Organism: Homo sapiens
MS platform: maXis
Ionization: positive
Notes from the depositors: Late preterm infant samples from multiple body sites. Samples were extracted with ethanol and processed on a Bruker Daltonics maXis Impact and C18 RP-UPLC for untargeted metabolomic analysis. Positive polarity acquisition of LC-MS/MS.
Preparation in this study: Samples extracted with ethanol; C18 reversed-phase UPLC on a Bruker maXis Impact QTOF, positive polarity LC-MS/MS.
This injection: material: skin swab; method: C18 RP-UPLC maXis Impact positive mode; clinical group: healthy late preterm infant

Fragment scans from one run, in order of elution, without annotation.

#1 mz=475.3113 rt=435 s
89.062 (3), 133.087 (4), 411.132 (2), 431.158 (2), 433.197 (3), 449.170 (4), 472.302 (17), 472.802 (14), 473.350 (34), 475.310 (100)

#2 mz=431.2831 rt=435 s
89.061 (8), 133.086 (7), 233.074 (8), 277.100 (9), 406.264 (8), 428.274 (49), 428.775 (41), 429.281 (22), 429.322 (100), 431.285 (71)

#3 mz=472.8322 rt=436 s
89.062 (69), 133.089 (100), 166.088 (36), 177.115 (70), 207.054 (38), 251.082 (45), 289.170 (42), 449.175 (33), 450.285 (67), 471.298 (32)

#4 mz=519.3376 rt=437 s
89.063 (3), 133.086 (5), 166.093 (2), 177.112 (2), 449.168 (2), 472.185 (2), 516.328 (12), 516.830 (7), 517.375 (17), 519.337 (100)

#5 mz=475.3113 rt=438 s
89.061 (5), 102.070 (2), 133.088 (6), 144.078 (2), 177.116 (3), 277.098 (2), 472.301 (24), 472.802 (19), 473.348 (35), 475.310 (100)

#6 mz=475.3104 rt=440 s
89.062 (8), 133.089 (6), 144.077 (2), 177.117 (4), 277.098 (2), 333.194 (2), 472.300 (23), 472.805 (19), 473.349 (79), 475.310 (100)

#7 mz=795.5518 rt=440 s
795.551 (100)

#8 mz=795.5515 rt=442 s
795.552 (100)

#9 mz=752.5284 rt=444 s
751.526 (100), 752.529 (36)

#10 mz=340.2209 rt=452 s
105.035 (17), 163.077 (27), 189.046 (11), 207.055 (19), 233.074 (16), 249.119 (14), 251.082 (29), 277.097 (24), 298.276 (14), 340.221 (100)

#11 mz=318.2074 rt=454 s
149.061 (28), 150.063 (26), 161.066 (21), 205.093 (19), 207.056 (23), 227.105 (18), 233.070 (24), 251.082 (43), 277.099 (25), 318.208 (100)

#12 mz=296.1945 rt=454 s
161.065 (39), 163.030 (27), 183.080 (25), 205.095 (22), 207.056 (44), 225.067 (21), 233.072 (39), 251.081 (40), 277.098 (42), 296.194 (100)

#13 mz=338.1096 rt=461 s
207.058 (49), 338.108 (100)

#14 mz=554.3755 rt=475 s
337.104 (3), 551.363 (8), 554.375 (100)

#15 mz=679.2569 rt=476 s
337.106 (43), 338.110 (11), 365.068 (2), 365.138 (100), 366.141 (23), 367.143 (3), 677.394 (3), 677.487 (58)

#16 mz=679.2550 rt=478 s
337.106 (40), 338.110 (8), 365.138 (100), 366.140 (20), 367.144 (4), 677.487 (61)

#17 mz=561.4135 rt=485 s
117.094 (8), 175.137 (5), 261.144 (5), 337.098 (8), 559.277 (8), 559.386 (100)

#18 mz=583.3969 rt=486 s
177.118 (2), 267.156 (3), 558.013 (4), 580.354 (2), 581.397 (3), 583.397 (100)

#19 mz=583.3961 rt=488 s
337.108 (3), 558.016 (3), 580.374 (4), 580.889 (2), 581.287 (2), 581.388 (2), 583.396 (100)

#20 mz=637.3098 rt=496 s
147.118 (5), 337.025 (22), 393.089 (36), 394.092 (6), 525.184 (31), 526.186 (8), 581.246 (100), 582.250 (33), 583.252 (6), 637.309 (38)

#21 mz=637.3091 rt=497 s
147.117 (7), 337.026 (32), 393.089 (39), 394.091 (6), 469.119 (6), 525.183 (36), 526.186 (10), 581.245 (100), 582.250 (32), 637.309 (39)

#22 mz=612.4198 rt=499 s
265.138 (2), 275.028 (2), 283.262 (4), 315.102 (4), 608.882 (3), 609.371 (3), 609.422 (4), 609.887 (3), 612.416 (100)

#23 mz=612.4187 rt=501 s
209.058 (3), 283.267 (2), 317.175 (3), 389.172 (2), 608.883 (3), 609.333 (4), 609.400 (6), 609.879 (3), 610.374 (2), 612.415 (100)

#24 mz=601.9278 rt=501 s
117.092 (20), 179.069 (26), 259.037 (58), 315.099 (100), 316.100 (20), 365.136 (28), 471.175 (30), 499.243 (29), 527.241 (49), 545.252 (60)

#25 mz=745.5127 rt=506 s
337.102 (3), 745.511 (100)

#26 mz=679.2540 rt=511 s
337.105 (46), 338.109 (8), 365.137 (100), 366.142 (20), 367.147 (4)

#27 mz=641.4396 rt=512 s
117.092 (2), 133.090 (2), 325.200 (15), 326.206 (4), 337.106 (18), 338.109 (3), 638.398 (3), 639.396 (3), 641.435 (100)

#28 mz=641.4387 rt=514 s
325.198 (10), 326.199 (2), 337.106 (10), 338.107 (3), 389.250 (1), 447.293 (1), 638.425 (1), 639.374 (1), 639.894 (1), 641.437 (100)

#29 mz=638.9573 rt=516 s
325.200 (100), 326.207 (15), 337.105 (69), 338.112 (13), 635.426 (16), 637.370 (15)

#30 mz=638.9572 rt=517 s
117.094 (12), 133.084 (13), 325.202 (100), 326.207 (17), 337.106 (82), 581.228 (12), 635.420 (12), 636.416 (15), 637.370 (19), 637.397 (25)
